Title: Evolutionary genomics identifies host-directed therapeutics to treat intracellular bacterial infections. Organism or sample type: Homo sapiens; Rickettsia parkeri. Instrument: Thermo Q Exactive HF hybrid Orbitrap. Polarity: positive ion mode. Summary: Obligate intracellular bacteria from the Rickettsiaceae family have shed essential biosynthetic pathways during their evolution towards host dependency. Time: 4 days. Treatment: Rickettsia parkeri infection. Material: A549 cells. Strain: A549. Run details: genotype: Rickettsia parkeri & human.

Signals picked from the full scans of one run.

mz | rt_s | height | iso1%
82.2275 | 88 | 2.6e5 | -
368.7934 | 88 | 2.4e5 | -
93.0738 | 88 | 7.6e5 | -
277.8601 | 88 | 5.3e5 | -
304.9159 | 88 | 3.7e5 | -
92.0369 | 88 | 2.7e5 | -
130.5774 | 89 | 7.5e5 | -
295.2871 | 89 | 3.1e5 | -
111.5219 | 89 | 3.1e5 | -
224.9883 | 90 | 4.0e5 | -
411.8193 | 90 | 3.2e5 | -
318.8864 | 90 | 2.5e6 | -
213.9827 | 90 | 1.7e6 | -
320.8845 | 90 | 1.1e6 | -
183.9848 | 90 | 1.0e6 | -
182.9947 | 90 | 9.5e5 | -
73.0889 | 90 | 4.4e5 | -
182.0221 | 90 | 3.9e5 | -
103.1311 | 90 | 3.8e5 | -
176.9529 | 90 | 3.7e5 | -
138.9921 | 90 | 3.6e5 | -
111.9844 | 90 | 3.3e5 | -
178.9905 | 90 | 2.4e5 | -
201.9910 | 90 | 2.8e5 | -
133.9271 | 91 | 2.9e5 | -
174.9569 | 91 | 4.7e5 | -
322.8831 | 91 | 3.6e5 | -
143.9810 | 92 | 4.0e5 | -
208.1542 | 92 | 2.4e5 | -
170.9610 | 92 | 4.2e5 | -
193.1431 | 92 | 2.3e5 | -
300.8971 | 93 | 3.0e5 | -
163.9905 | 93 | 2.7e5 | -
131.9297 | 93 | 7.3e5 | -
104.0706 | 94 | 4.0e5 | -
152.9949 | 94 | 3.6e5 | -
224.2007 | 94 | 3.5e5 | -
98.9616 | 94 | 3.1e5 | -
95.0855 | 94 | 2.6e5 | -
86.0600 | 94 | 2.6e5 | -
161.9696 | 95 | 3.7e5 | -
174.9532 | 96 | 2.0e6 | -
308.8577 | 96 | 4.7e5 | -
205.0169 | 96 | 3.1e5 | -
397.7937 | 96 | 2.6e5 | -
95.0492 | 96 | 2.6e5 | -
146.9838 | 96 | 2.5e5 | -
109.0223 | 97 | 9.5e5 | -
182.9947 | 97 | 5.8e5 | -
199.1805 | 97 | 3.2e5 | -
319.8886 | 97 | 2.9e5 | -
110.5188 | 97 | 2.6e5 | -
77.0389 | 97 | 2.6e5 | -
214.0775 | 97 | 5.0e5 | -
215.9796 | 98 | 4.6e5 | -
145.9793 | 98 | 2.3e5 | -
158.1539 | 98 | 2.5e5 | -
111.5216 | 98 | 2.4e5 | -
72.9372 | 98 | 3.7e5 | -
328.0411 | 99 | 4.2e5 | -
228.0685 | 99 | 2.2e5 | -
182.9776 | 100 | 5.2e5 | -
235.0910 | 100 | 3.5e5 | -
70.0652 | 100 | 3.3e5 | -
116.1069 | 100 | 2.7e5 | -
87.0553 | 100 | 6.8e5 | -
130.1696 | 101 | 1.5e6 | -
296.1351 | 101 | 1.1e6 | -
99.0137 | 101 | 6.3e5 | -
404.8159 | 101 | 4.3e5 | -
449.8137 | 101 | 4.1e5 | -
75.0553 | 101 | 3.9e5 | -
72.0445 | 101 | 3.9e5 | -
224.9883 | 101 | 3.8e5 | -
149.0233 | 101 | 3.5e5 | -
256.0267 | 101 | 3.2e5 | -
304.8919 | 101 | 3.0e5 | -
138.0916 | 101 | 2.2e5 | -
130.1308 | 101 | 2.5e6 | -
199.1884 | 101 | 8.1e5 | -
88.1121 | 101 | 7.1e5 | -
116.0819 | 101 | 4.9e5 | -
111.0202 | 102 | 2.5e6 | -
212.1491 | 102 | 2.4e6 | -
129.7420 | 102 | 8.2e5 | -
182.9956 | 102 | 6.0e5 | -
228.1958 | 102 | 2.9e5 | -
199.1804 | 102 | 2.6e5 | -
120.0255 | 102 | 2.5e5 | -
183.0305 | 102 | 2.4e5 | -
128.0708 | 102 | 2.3e5 | -
335.8765 | 102 | 6.6e5 | -
133.0859 | 102 | 4.4e5 | -
297.9171 | 102 | 4.2e5 | -
251.1852 | 102 | 3.3e5 | -
92.0369 | 102 | 3.3e5 | -
176.9527 | 102 | 2.6e5 | -
130.1445 | 102 | 8.9e5 | -
130.1386 | 102 | 5.2e5 | -
240.1805 | 102 | 3.6e5 | -
